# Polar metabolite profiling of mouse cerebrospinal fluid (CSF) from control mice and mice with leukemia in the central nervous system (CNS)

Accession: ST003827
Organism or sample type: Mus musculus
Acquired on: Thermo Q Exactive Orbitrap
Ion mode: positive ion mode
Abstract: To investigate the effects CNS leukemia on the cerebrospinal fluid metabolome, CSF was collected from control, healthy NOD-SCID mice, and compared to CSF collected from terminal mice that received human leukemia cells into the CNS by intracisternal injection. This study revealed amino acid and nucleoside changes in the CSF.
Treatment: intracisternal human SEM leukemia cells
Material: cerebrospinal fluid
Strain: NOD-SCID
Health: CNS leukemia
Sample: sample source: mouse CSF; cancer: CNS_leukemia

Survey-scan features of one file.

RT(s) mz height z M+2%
372 134.035 1.9e5 - -
373 226.080 1.4e6 - -
373 127.086 1.3e6 - -
373 207.057 1.0e6 - -
373 281.112 3.8e5 - -
373 209.055 3.7e5 - -
373 137.045 3.5e5 - -
373 148.087 3.2e5 - -
373 186.089 3.0e5 - -
373 196.108 2.7e5 - -
373 97.076 2.3e5 - -
373 270.060 2.3e5 - -
373 205.082 1.7e5 - -
373 157.071 1.7e5 - -
375 155.069 1.0e6 - -
375 516.036 5.7e5 - -
375 178.071 5.2e5 - -
375 263.102 4.3e5 - -
375 300.126 3.5e5 - -
375 278.113 3.2e5 - -
375 102.050 2.9e5 - -
375 82.052 2.8e5 - -
375 405.121 2.5e5 - -
375 305.097 1.9e5 - -
375 132.080 1.9e5 - -
375 198.043 1.8e5 - -
375 221.092 1.6e5 - -
376 199.107 1.8e6 - -
376 216.133 1.7e6 - -
376 317.133 1.2e6 1 -
376 104.053 1.2e6 - -
376 283.139 4.9e5 - -
376 146.060 3.9e5 - -
376 107.065 2.6e5 - -
376 252.133 2.5e5 - -
376 316.121 2.4e5 - -
376 361.123 2.3e5 - -
376 177.087 1.9e5 - -
376 361.140 1.7e5 - -
378 124.063 1.2e6 - -
378 140.044 4.3e5 - -
378 142.073 2.8e5 - -
378 159.091 2.7e5 - -
378 120.030 2.7e5 - -
378 203.025 2.3e5 - -
378 392.117 1.8e5 - -
380 109.063 1.4e6 - -
380 404.118 1.4e6 - -
380 158.068 1.2e6 - -
380 151.061 9.6e5 - -
380 102.051 8.8e5 - -
380 203.092 8.6e5 - -
380 120.061 8.2e5 - -
380 152.054 7.9e5 - -
380 203.094 7.1e5 - -
380 218.175 6.6e5 - -
380 155.075 2.5e5 - -
380 180.065 2.2e5 - -
380 307.075 2.1e5 - -
381 142.097 1.8e6 - -
381 131.081 1.5e6 - -
381 74.060 1.5e6 - -
381 204.099 7.2e5 - -
381 229.098 5.8e5 - -
381 301.119 4.3e5 - -
381 135.027 2.9e5 - -
381 185.100 2.2e5 - -
381 80.049 2.0e5 - -
383 836.913 9.6e5 - -
383 234.076 9.2e5 - -
383 120.070 7.3e5 - -
383 203.110 6.8e5 - -
383 166.122 5.3e5 - -
383 103.052 5.1e5 - -
383 172.071 5.0e5 - -
383 246.163 4.9e5 - -
383 203.115 4.4e5 - -
383 121.062 4.4e5 - -
383 220.129 4.1e5 - -
383 265.138 3.9e5 - -
383 194.102 3.7e5 - -
383 120.101 3.2e5 - -
383 211.088 2.0e5 - -
384 122.081 2.2e6 - -
384 102.051 9.0e5 - -
384 349.140 4.0e5 - -
384 318.098 2.8e5 - -
384 838.910 2.7e5 - -
384 630.047 2.4e5 - -
384 363.091 2.1e5 - -
384 407.069 2.1e5 - -
384 176.164 2.1e5 - -
384 413.139 1.7e5 - -
386 129.066 1.5e6 - -
386 120.062 6.7e5 - -
386 247.109 5.6e5 - -
386 316.113 3.1e5 - -
386 202.095 3.1e5 - -
386 102.028 2.9e5 - -
386 120.031 2.5e5 - -
387 102.058 8.5e5 - -
387 294.053 3.9e5 - -
387 102.027 3.6e5 - -
387 120.071 3.3e5 - -
387 174.112 2.7e5 - -
387 187.096 2.5e5 - -
387 286.102 2.0e5 - -
387 119.060 1.8e5 - -
387 85.048 1.6e5 - -
389 95.060 8.3e5 - -
389 107.060 8.3e5 - -
389 120.069 5.4e5 - -
389 104.059 5.2e5 - -
389 837.914 4.0e5 - -
389 250.109 3.9e5 - -
389 320.114 3.4e5 - -
389 162.112 3.2e5 - -
389 218.083 3.1e5 - -
389 130.061 2.7e5 - -
389 852.885 2.4e5 - -
389 387.102 2.3e5 - -
389 110.060 2.1e5 - -
389 438.123 1.6e5 - -
391 112.050 1.8e6 - -
391 244.092 1.4e6 - -
391 230.102 4.2e5 - -
391 248.112 4.2e5 - -
391 341.154 3.6e5 - -
391 166.107 3.5e5 - -
391 159.082 3.1e5 - -
391 124.058 2.8e5 - -
391 173.044 2.5e5 - -
391 380.117 2.5e5 - -
391 164.082 2.4e5 - -
391 305.097 2.0e5 - -
391 191.074 2.0e5 - -
391 149.100 1.9e5 - -
392 193.118 1.8e6 - -
392 244.128 6.8e5 - -
392 199.063 3.5e5 - -
392 141.060 2.6e5 - -
394 365.127 3.8e5 - -
394 125.023 2.9e5 - -
394 142.063 2.7e5 - -
394 358.196 2.2e5 - -
394 236.093 1.9e5 - -
394 319.065 1.9e5 - -
395 367.142 1.6e6 1 -
395 178.107 1.4e6 - -
395 160.073 3.7e5 - -
395 292.119 3.5e5 - -
395 426.101 2.1e5 - -
395 223.107 1.9e5 - -
395 112.095 1.9e5 - -
397 197.055 1.1e6 - -
397 204.134 1.0e6 - -
397 116.107 3.9e5 - -
397 159.069 3.0e5 - -
397 136.087 2.0e5 - -
397 235.107 1.6e5 - -
397 330.081 1.6e5 - -
397 155.118 1.4e5 - -
399 113.023 7.3e5 - -
399 102.059 4.7e5 - -
399 175.107 3.3e5 - -
399 214.082 2.3e5 - -
399 208.108 1.9e5 - -
399 444.031 1.6e5 - -
400 286.139 1.8e6 - -
400 160.060 1.2e6 - -
400 274.139 1.1e6 - -
400 305.133 1.1e6 - -
400 268.128 9.2e5 - -
400 287.123 8.2e5 - -
400 256.128 7.5e5 - -
400 160.108 4.9e5 - -
400 226.118 4.9e5 - -
400 163.071 3.8e5 - -
400 284.123 3.6e5 - -
400 241.099 2.7e5 - -
400 210.097 2.6e5 - -
400 329.097 2.2e5 - -
400 185.164 2.1e5 - -
400 178.097 1.6e5 - -
402 224.112 1.8e6 - -
402 351.139 4.8e5 - -
402 276.195 2.9e5 - -
402 135.055 2.7e5 - -
402 280.119 2.0e5 - -
402 204.159 1.8e5 - -
403 134.081 1.5e6 - -
403 247.128 1.4e6 - -
403 172.079 1.2e6 - -
403 127.039 1.0e6 - -
403 263.123 7.9e5 - -
403 145.049 4.9e5 - -
403 188.128 4.7e5 - -
403 214.118 4.3e5 - -
403 156.029 2.8e5 - -
403 157.133 2.5e5 - -
403 306.108 2.2e5 - -
403 182.092 1.8e5 - -
403 235.081 1.7e5 - -
403 191.164 1.6e5 - -
405 294.117 4.5e5 - -
405 152.056 3.4e5 - -
405 152.107 3.0e5 - -
405 180.065 2.3e5 - -
405 207.076 2.0e5 - -
405 270.059 1.8e5 - -
406 307.121 5.8e5 - -
406 230.186 4.8e5 - -
406 225.116 2.0e5 - -
408 300.107 1.5e5 - -
410 146.045 2.4e6 - -
410 153.066 2.2e6 - -
410 269.112 1.2e6 - -
410 269.124 1.0e6 - -
410 277.139 4.4e5 - -
410 440.942 4.2e5 - -
410 142.134 3.2e5 - -
410 230.157 1.5e5 - -
411 172.108 1.1e6 - -
411 267.097 6.4e5 - -
411 188.103 3.6e5 - -
411 188.055 3.5e5 - -
411 236.112 3.4e5 - -
413 428.274 4.1e5 - -
413 143.053 2.7e5 - -
413 142.086 1.6e5 - -
414 407.184 8.5e5 1 -
414 186.123 5.0e5 - -
414 431.383 3.2e5 - -
414 267.154 2.0e5 - -
414 140.034 1.5e5 - -
414 306.137 1.5e5 - -
414 236.123 1.3e5 - -
416 271.139 9.7e5 - -
416 177.102 9.0e5 - -
416 284.196 7.8e5 - -
416 210.087 1.6e5 - -
418 253.117 6.7e5 - -
418 173.064 6.2e5 - -
418 228.195 4.9e5 - -
418 308.133 4.7e5 - -
418 235.128 4.3e5 - -
418 280.149 4.0e5 - -
418 84.081 2.8e5 - -
418 235.092 2.6e5 - -
418 133.069 2.5e5 - -
418 289.054 1.9e5 - -
418 323.144 1.8e5 - -
418 168.113 1.7e5 - -
418 221.084 1.5e5 - -
419 129.102 9.9e5 - -
419 240.109 6.1e5 - -
419 191.066 2.4e5 - -
419 338.144 1.8e5 - -
419 250.118 1.3e5 - -
421 159.113 8.6e5 - -
421 354.149 2.5e5 - -
422 196.108 4.7e5 - -
422 151.079 2.2e5 - -
422 208.060 1.7e5 - -
424 176.128 1.6e6 - -
424 326.070 3.9e5 - -
424 171.149 3.1e5 - -
424 309.137 2.4e5 - -
424 218.987 2.4e5 - -
424 436.341 2.3e5 - -
424 307.149 1.9e5 - -
424 177.095 1.8e5 - -
424 108.044 1.8e5 - -
424 320.114 1.6e5 - -
426 232.129 7.8e5 - -
426 224.055 2.6e5 - -
426 119.060 1.9e5 - -
427 251.102 8.2e5 - -
427 413.140 7.8e5 - -
427 208.092 6.3e5 - -
427 167.048 4.9e5 - -
427 260.123 4.8e5 - -
427 544.047 4.6e5 - -
427 224.039 4.0e5 - -
427 254.113 3.7e5 - -
427 109.076 3.7e5 - -
427 279.118 3.1e5 - -
427 100.112 3.1e5 - -
427 124.024 2.5e5 - -
427 186.196 2.4e5 - -
427 222.108 2.1e5 - -
429 267.133 2.1e6 - -
429 288.107 1.4e6 - -
429 310.112 1.4e6 - -
429 181.028 1.2e6 - -
429 230.113 1.1e6 - -
429 380.090 1.1e6 1 -
429 143.118 8.6e5 - -
429 206.077 7.8e5 - -
429 200.103 5.0e5 - -
429 349.140 5.0e5 - -
429 168.069 5.0e5 - -
429 89.071 4.8e5 - -
429 180.086 3.8e5 - -
429 158.092 3.6e5 - -
429 145.170 3.6e5 - -
429 168.076 3.1e5 - -
429 140.002 3.0e5 - -
429 601.333 2.8e5 - -
429 126.102 2.7e5 - -
429 160.087 2.3e5 - -
429 210.123 2.0e5 - -
430 137.071 2.3e6 - -
430 393.168 9.1e5 - -
430 171.089 7.0e5 - -
430 267.058 4.1e5 - -
430 295.052 3.5e5 - -
430 117.138 3.2e5 - -
430 265.129 3.1e5 - -
430 194.092 2.5e5 - -
430 215.139 2.3e5 - -
430 96.044 2.3e5 - -
430 381.149 2.3e5 - -
430 375.139 2.0e5 - -
432 211.069 1.0e6 - -
432 170.084 3.6e5 - -
434 198.076 2.2e6 - -
434 123.055 2.1e6 - -
434 368.127 1.7e6 1 -
434 234.144 1.7e6 - -
434 129.066 1.6e6 - -
434 304.149 1.6e6 - -
434 180.065 1.6e6 - -
434 205.118 1.4e6 - -
434 257.112 1.4e6 - -
434 362.144 1.3e6 - -
434 299.075 1.3e6 - -
434 271.092 1.3e6 - -
434 361.123 1.2e6 - -
434 436.144 1.1e6 - -
434 147.076 1.0e6 - -
434 308.144 9.3e5 - -
434 310.163 8.1e5 - -
434 242.113 7.5e5 - -
434 270.108 6.2e5 - -
434 228.097 5.3e5 - -
434 209.092 5.2e5 - -
434 386.118 5.2e5 - -
434 272.087 5.0e5 - -
434 328.113 4.7e5 - -
435 192.050 2.4e6 - -
435 230.065 2.2e6 - -
435 290.086 2.0e6 - -
435 261.144 1.9e6 - -
435 289.102 1.9e6 - -
435 143.045 1.7e6 - -
435 259.092 1.7e6 - -
435 347.107 1.6e6 - -
435 195.076 1.6e6 - -
435 335.107 1.6e6 - -
435 331.113 1.6e6 - -
435 109.039 1.5e6 - -
435 303.070 1.4e6 - -
435 305.097 1.4e6 - -
435 377.118 1.3e6 - -
435 559.997 1.2e6 - -
435 359.107 1.1e6 - -
435 186.039 1.1e6 - -
435 367.004 1.1e6 - -
435 226.070 1.0e6 - -
435 166.061 1.0e6 - -
435 317.097 9.9e5 - -
435 286.103 9.4e5 - -
435 270.060 9.4e5 - -
435 295.128 9.1e5 - -
435 287.086 8.8e5 - -
435 341.097 8.8e5 - -
435 125.034 8.7e5 - -
435 316.112 8.6e5 - -
435 273.060 8.1e5 - -
435 176.037 7.8e5 - -
435 329.097 7.0e5 - -
435 266.077 6.9e5 - -
435 305.086 6.8e5 - -
435 454.054 6.6e5 - -
435 258.072 6.5e5 - -
435 228.086 5.7e5 - -
435 432.149 5.6e5 - -
435 346.123 5.6e5 - -
435 168.011 5.5e5 - -
435 297.069 5.4e5 - -
435 500.020 5.4e5 - -
435 272.123 4.8e5 - -
435 297.107 4.5e5 - -
435 438.162 4.1e5 - -
435 424.145 4.1e5 - -
435 312.070 3.6e5 - -
435 210.076 3.6e5 - -
435 233.076 3.3e5 - -
435 231.133 3.2e5 - -
